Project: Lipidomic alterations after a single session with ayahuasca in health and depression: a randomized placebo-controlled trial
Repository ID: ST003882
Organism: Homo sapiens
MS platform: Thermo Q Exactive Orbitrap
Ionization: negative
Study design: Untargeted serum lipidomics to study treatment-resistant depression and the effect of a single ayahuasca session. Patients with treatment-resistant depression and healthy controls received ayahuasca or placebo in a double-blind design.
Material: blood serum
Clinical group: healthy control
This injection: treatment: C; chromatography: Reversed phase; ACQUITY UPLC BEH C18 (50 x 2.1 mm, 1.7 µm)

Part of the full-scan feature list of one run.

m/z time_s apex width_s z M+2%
178.124 581 9.2e4 17 - -
178.963 581 8.9e4 9 - -
441.018 582 2.0e5 60 - -
301.129 582 1.5e5 6 - -
391.197 582 9.6e4 12 - -
415.197 582 9.3e4 7 - -
173.045 582 8.9e4 4 - -
227.092 582 8.5e4 8 - -
257.052 583 1.5e5 10 - -
681.301 583 1.2e5 8 - -
545.015 583 1.2e5 14 - -
259.119 583 1.1e5 17 - -
156.005 583 1.1e5 16 - -
227.129 584 1.3e5 27 - -
269.013 584 1.2e5 15 - -
178.095 584 1.2e5 12 - -
278.001 584 1.1e5 9 - -
229.108 584 1.1e5 7 - -
465.430 584 1.1e5 7 - -
510.918 584 1.0e5 8 - -
411.348 584 8.9e4 4 - -
194.989 584 1.4e5 15 - -
621.002 584 1.3e5 10 - -
275.150 584 1.2e5 8 - -
221.999 584 1.1e5 14 - -
407.265 584 8.6e4 6 - -
473.277 584 8.0e4 9 - -
209.004 585 1.1e5 7 - -
197.044 585 8.9e4 7 - -
216.919 586 1.8e5 16 - -
180.067 586 1.6e5 46 - -
354.014 586 1.3e5 9 - -
168.030 586 1.1e5 9 - -
350.948 586 8.6e4 6 - -
173.082 586 1.6e5 32 - -
225.113 586 1.3e5 34 - -
209.067 586 1.2e5 14 - -
285.271 587 1.2e5 14 - -
516.935 587 1.1e5 8 - -
267.233 587 9.4e4 5 - -
767.285 588 1.2e5 6 - -
593.316 588 1.1e5 13 - -
162.020 589 1.4e5 20 - -
252.979 589 1.3e5 21 - -
802.265 589 8.7e4 5 - -
241.181 589 1.5e5 7 - -
532.982 589 1.4e5 9 - -
141.011 590 2.5e5 25 - -
287.912 590 1.1e5 7 - -
257.212 590 9.0e4 4 - -
285.207 591 1.2e5 22 - -
219.999 591 1.0e5 16 - -
329.233 591 9.8e4 7 - -
353.342 591 2.4e5 43 - -
407.187 591 1.1e5 5 - -
131.071 591 9.2e4 11 - -
216.985 591 9.1e4 4 - -
494.899 591 8.7e4 6 - -
200.945 592 1.7e5 33 - -
141.092 592 1.4e5 5 - -
429.213 592 1.2e5 9 - -
742.298 592 9.7e4 6 - -
313.238 592 9.5e4 13 - -
378.058 593 1.4e5 11 - -
418.967 593 9.2e4 8 - -
431.228 594 2.0e5 51 - -
225.113 594 1.5e5 12 - -
681.302 594 1.4e5 10 - -
637.306 594 1.3e5 15 - -
315.927 594 1.0e5 10 - -
661.526 594 1.0e5 8 - -
531.284 594 1.5e5 9 - -
197.963 594 1.4e5 28 - -
141.024 594 1.3e5 16 - -
361.187 594 1.2e5 20 - -
278.001 594 1.1e5 16 - -
510.918 594 1.1e5 10 - -
126.987 594 1.0e5 7 - -
137.027 595 4.2e5 20 - -
640.265 595 2.1e5 57 - -
463.328 595 1.7e5 9 - -
245.103 595 1.2e5 20 - -
275.026 595 1.2e5 9 - -
343.176 596 1.4e5 16 - -
364.889 596 1.4e5 30 - -
574.965 596 1.1e5 17 - -
327.145 596 1.1e5 7 - -
282.252 596 9.4e4 7 - -
361.012 596 9.3e4 5 - -
169.017 596 9.2e4 6 - -
467.286 597 2.4e5 7 - -
301.166 597 1.3e5 13 - -
417.340 597 8.3e4 9 - -
331.176 597 1.3e5 29 - -
461.240 597 1.2e5 8 - -
217.108 598 1.5e5 53 - -
646.555 598 1.4e5 6 - -
116.929 598 1.3e5 18 - -
267.233 598 1.2e5 8 - -
345.192 598 1.2e5 6 - -
429.250 598 1.1e5 6 - -
619.325 598 9.6e4 4 - -
922.579 599 1.6e5 4 - -
672.580 599 1.4e5 4 - -
112.002 599 1.3e5 12 - -
216.004 599 1.2e5 9 - -
603.306 599 1.2e5 21 - -
289.129 599 1.2e5 11 - -
543.230 599 1.1e5 13 - -
141.011 599 2.7e5 21 - -
141.012 599 1.9e5 4 - -
243.160 599 1.6e5 43 - -
122.033 599 1.4e5 10 - -
693.247 599 1.2e5 3 - -
213.015 600 1.2e5 25 - -
403.234 600 1.2e5 5 - -
209.969 601 1.7e5 46 - -
127.040 601 1.3e5 39 - -
433.208 601 1.2e5 7 - -
100.934 601 1.1e5 7 - -
653.583 602 2.4e5 17 - -
379.252 602 1.8e5 28 - -
389.182 602 1.8e5 7 - -
415.197 602 1.7e5 6 - -
389.290 602 1.7e5 69 - -
283.191 602 1.5e5 51 - -
387.330 602 1.4e5 17 - -
126.987 602 1.2e5 4 - -
459.260 602 1.1e5 15 - -
509.316 602 1.1e5 9 - -
611.365 602 1.0e5 6 - -
744.296 602 9.5e4 4 - -
826.561 602 1.4e5 4 - -
769.317 602 1.4e5 8 - -
178.095 602 1.4e5 13 - -
391.306 602 1.3e5 8 - -
419.229 602 1.3e5 6 - -
371.208 602 1.1e5 3 - -
315.927 602 1.0e5 4 - -
375.166 603 1.5e5 16 - -
173.118 603 1.3e5 24 - -
637.306 604 1.4e5 4 - -
359.208 604 1.3e5 15 - -
314.915 605 1.9e5 27 - -
677.609 605 1.3e5 7 - -
531.284 605 1.2e5 7 - -
276.931 605 1.7e5 56 - -
586.332 605 1.5e5 7 - -
661.348 605 1.3e5 3 - -
471.281 606 1.6e5 4 - -
345.155 606 1.6e5 9 - -
510.918 606 1.5e5 6 - -
363.043 606 1.3e5 7 - -
371.171 607 1.8e5 12 - -
369.301 607 1.8e5 18 - -
478.986 607 1.3e5 16 - -
417.249 607 1.2e5 14 - -
267.233 607 1.1e5 6 - -
323.221 607 1.1e5 7 - -
585.330 607 3.6e5 8 - -
241.144 607 2.0e5 9 - -
445.258 607 1.5e5 7 - -
325.311 607 1.3e5 12 - -
309.032 607 1.2e5 7 - -
561.326 608 2.8e5 25 - -
259.119 608 1.9e5 16 - -
465.342 609 4.0e5 9 - -
409.405 609 3.1e5 27 - -
621.582 609 2.7e5 18 - -
671.295 609 2.5e5 14 - -
733.566 609 2.1e5 11 - -
665.583 609 1.7e5 8 - -
372.886 609 1.4e5 7 - -
317.197 610 1.5e5 19 - -
431.030 610 1.4e5 20 - -
465.039 610 1.1e5 4 - -
141.011 610 3.2e5 9 - -
202.997 610 2.1e5 33 - -
343.176 610 1.6e5 7 - -
378.985 610 1.3e5 9 - -
319.034 611 2.2e5 33 - -
469.311 611 1.9e5 15 - -
101.061 611 1.9e5 15 - -
828.282 611 1.1e5 4 - -
330.947 612 1.7e5 8 - -
224.023 612 1.6e5 9 - -
162.020 612 1.6e5 8 - -
415.887 612 1.5e5 9 - -
215.129 612 1.3e5 7 - -
255.960 612 1.2e5 8 - -
449.098 612 2.2e5 25 - -
387.203 612 2.0e5 11 - -
665.609 612 1.9e5 9 - -
243.124 614 2.6e5 19 - -
448.335 614 1.9e5 7 - -
287.912 614 1.7e5 17 - -
346.879 614 1.7e5 21 - -
483.002 614 1.7e5 9 - -
465.574 614 1.6e5 12 - -
744.296 614 1.6e5 6 - -
320.997 614 1.5e5 8 - -
202.029 615 2.6e5 12 - -
568.354 615 2.4e5 14 - -
156.998 615 2.3e5 19 - -
512.856 615 2.0e5 10 - -
423.260 615 1.5e5 6 - -
562.289 615 2.1e5 15 - -
141.011 616 3.7e5 12 - -
769.316 616 2.0e5 6 - -
507.478 616 1.9e5 22 - -
113.061 616 1.6e5 7 - -
157.050 617 2.5e5 21 - -
563.284 617 2.3e5 17 - -
837.325 617 1.9e5 6 - -
421.300 617 1.9e5 17 - -
301.166 617 1.9e5 6 - -
135.045 618 2.0e5 4 - -
401.999 618 1.7e5 9 - -
213.026 618 3.3e5 107 - -
228.045 618 2.3e5 29 - -
659.550 618 1.9e5 22 - -
391.316 618 1.7e5 9 - -
312.899 619 3.9e5 33 - -
407.282 619 2.4e5 9 - -
259.155 619 2.1e5 24 - -
403.197 619 1.8e5 6 - -
402.998 619 1.8e5 5 - -
396.983 620 3.8e5 50 - -
767.286 620 2.9e5 17 - -
216.989 620 2.4e5 44 - -
306.027 620 2.0e5 13 - -
331.176 620 2.0e5 19 - -
172.142 620 2.7e5 10 - -
275.026 620 2.3e5 4 - -
209.934 620 2.1e5 14 - -
276.931 620 2.0e5 18 - -
364.889 620 2.0e5 19 - -
420.916 620 2.0e5 5 - -
360.879 620 1.9e5 6 - -
465.041 620 1.9e5 9 - -
380.033 621 4.1e5 44 - -
200.945 621 3.2e5 24 - -
332.884 621 3.1e5 30 - -
228.205 621 2.5e5 61 - -
201.077 621 2.1e5 42 - -
365.032 622 4.2e5 27 - -
141.011 622 3.9e5 10 - -
245.103 622 2.8e5 7 - -
241.144 622 2.0e5 9 - -
412.950 623 4.1e5 43 - -
973.785 623 2.9e5 4 - -
297.280 623 2.5e5 16 - -
442.980 623 2.5e5 17 - -
537.016 623 2.0e5 8 - -
217.108 623 1.9e5 19 - -
389.290 623 1.7e5 14 - -
285.026 623 4.0e5 21 - -
711.343 623 3.5e5 22 - -
676.292 623 3.4e5 36 - -
437.025 623 2.8e5 38 - -
417.322 623 2.2e5 22 - -
353.929 624 3.4e5 25 - -
592.921 624 3.2e5 48 - -
318.037 624 3.1e5 59 - -
203.982 624 3.1e5 8 - -
257.103 624 3.0e5 15 - -
478.985 624 2.7e5 18 - -
744.296 624 2.6e5 12 - -
287.912 624 1.8e5 8 - -
563.277 625 2.9e5 21 - -
254.907 625 2.7e5 17 - -
333.156 625 2.4e5 18 - -
390.843 625 2.0e5 11 - -
769.316 625 3.7e5 9 1 -
512.855 625 3.1e5 7 - -
686.569 625 3.0e5 4 - -
224.993 625 2.2e5 14 - -
268.901 625 2.2e5 27 - -
294.888 626 3.7e5 34 - -
298.156 626 3.6e5 18 - -
510.918 626 3.6e5 45 - -
632.842 626 2.2e5 4 - -
430.836 626 1.8e5 4 - -
156.001 627 3.4e5 53 - -
765.341 627 3.3e5 20 1 -
304.964 627 3.2e5 22 - -
362.982 627 3.1e5 10 - -
819.312 627 3.0e5 19 - -
661.614 627 2.9e5 8 - -
423.384 627 2.7e5 30 - -
373.010 627 2.6e5 28 - -
371.868 627 2.3e5 7 - -
178.943 627 2.3e5 14 - -
330.947 627 2.0e5 12 - -
688.311 627 4.2e5 16 1 -
593.318 627 4.0e5 14 - -
315.927 627 3.8e5 45 - -
290.883 627 3.4e5 42 - -
375.294 627 3.2e5 38 - -
418.955 627 3.0e5 35 - -
695.630 627 2.5e5 6 - -
420.916 627 2.4e5 6 - -
242.176 627 2.4e5 5 - -
468.836 627 2.4e5 11 - -
203.030 627 2.2e5 27 - -
407.282 628 4.3e5 12 - -
643.355 628 3.9e5 33 1 -
661.526 628 3.7e5 19 - -
556.857 628 3.4e5 27 - -
316.924 628 3.1e5 10 - -
435.861 628 2.9e5 11 - -
465.576 628 2.2e5 14 - -
204.000 628 1.9e5 12 - -
440.949 628 1.8e5 5 - -
663.629 629 4.4e5 13 - -
598.351 629 4.1e5 11 - -
480.326 629 4.0e5 39 - -
733.566 629 3.5e5 14 - -
537.401 629 2.8e5 4 - -
300.912 629 2.4e5 11 - -
124.849 629 2.0e5 8 - -
634.328 630 4.1e5 16 - -
389.076 630 3.4e5 34 - -
415.234 630 2.9e5 33 - -
157.050 630 2.5e5 8 - -
677.290 630 1.9e5 9 - -
112.982 630 1.6e5 7 - -
314.980 630 3.6e5 36 - -
547.261 630 3.1e5 12 - -
314.873 630 3.0e5 31 - -
597.218 630 2.6e5 15 - -
437.276 630 2.6e5 23 - -
456.935 630 2.5e5 4 - -
141.011 631 4.3e5 16 - -
209.004 631 4.1e5 23 - -
526.331 631 3.6e5 18 - -
328.885 631 3.3e5 42 - -
328.959 631 3.2e5 26 - -
174.992 631 2.9e5 38 - -
576.902 631 2.6e5 6 - -
537.016 631 2.4e5 5 - -
469.311 631 2.1e5 17 - -
124.847 631 1.9e5 6 - -
156.944 632 4.1e5 33 - -
550.840 632 3.6e5 39 - -
512.856 632 3.3e5 25 - -
397.931 632 2.5e5 11 - -
447.333 632 2.3e5 6 - -
331.176 632 1.8e5 6 - -
472.917 632 4.0e5 32 - -
459.327 632 3.4e5 42 - -
487.290 632 3.1e5 20 - -
334.938 632 3.0e5 27 - -
355.011 632 3.0e5 38 - -
537.679 632 2.1e5 7 - -
476.908 632 2.0e5 6 - -
561.452 633 4.3e5 11 - -
445.258 633 4.1e5 20 - -
350.850 633 3.7e5 42 - -
750.304 633 3.5e5 23 - -
300.081 633 3.4e5 48 - -
360.017 633 2.7e5 29 - -
494.828 633 2.1e5 8 - -
445.243 633 2.0e5 8 - -
428.915 634 4.1e5 44 - -
621.208 634 4.1e5 20 - -
376.891 634 3.6e5 34 - -
287.911 634 2.5e5 5 - -
712.306 634 1.8e5 16 - -
478.934 635 4.3e5 44 - -
621.473 635 3.8e5 6 - -
338.913 635 3.7e5 30 - -
187.098 635 2.6e5 12 - -
140.972 635 2.6e5 46 - -
490.818 635 2.6e5 5 - -
183.033 635 2.5e5 4 - -
459.260 635 2.2e5 9 - -
430.851 635 2.2e5 4 - -
707.656 635 3.2e5 6 - -
275.971 635 2.6e5 13 - -
440.950 635 2.5e5 5 - -
252.979 635 2.4e5 28 - -
657.316 635 1.9e5 4 - -
255.949 636 4.3e5 33 - -
378.985 636 2.8e5 8 - -
391.306 636 2.6e5 5 - -
209.934 636 2.5e5 18 - -
402.998 636 2.4e5 11 - -
141.024 636 1.9e5 6 - -
256.946 637 3.8e5 33 - -
545.457 637 3.7e5 5 - -
496.890 637 3.6e5 45 - -
491.245 637 3.6e5 38 - -
689.557 637 3.3e5 61 - -
572.822 637 3.0e5 9 - -
217.017 637 2.5e5 40 - -
301.166 637 2.2e5 5 - -
352.847 637 1.9e5 4 - -
643.555 637 4.1e5 27 - -
336.952 637 3.3e5 38 - -
